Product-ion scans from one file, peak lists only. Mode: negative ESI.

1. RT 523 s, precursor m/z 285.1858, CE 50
m/e rel_int
285.1863 100

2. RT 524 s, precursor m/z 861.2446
m/e rel_int
729.2542 9
861.2444 100

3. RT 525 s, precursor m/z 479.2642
m/e rel_int
479.2648 100

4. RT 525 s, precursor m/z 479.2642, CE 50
m/e rel_int
437.1297 100

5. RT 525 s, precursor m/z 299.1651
m/e rel_int
299.1651 100

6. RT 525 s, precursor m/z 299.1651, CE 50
m/e rel_int
255.1764 3
299.1652 100

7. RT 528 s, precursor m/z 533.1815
m/e rel_int
163.0403 86
171.1029 13
309.2071 43
325.2028 26
327.2179 57
328.2210 11
329.2333 31
369.1347 31
370.1379 9
533.1821 100

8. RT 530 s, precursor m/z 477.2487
m/e rel_int
477.2490 100

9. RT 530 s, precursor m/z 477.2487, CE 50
m/e rel_int
44.9976 100
477.2472 13

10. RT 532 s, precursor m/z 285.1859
m/e rel_int
285.1860 100

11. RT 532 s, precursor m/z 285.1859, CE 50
m/e rel_int
285.1859 100

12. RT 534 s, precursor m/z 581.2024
m/e rel_int
581.2032 100
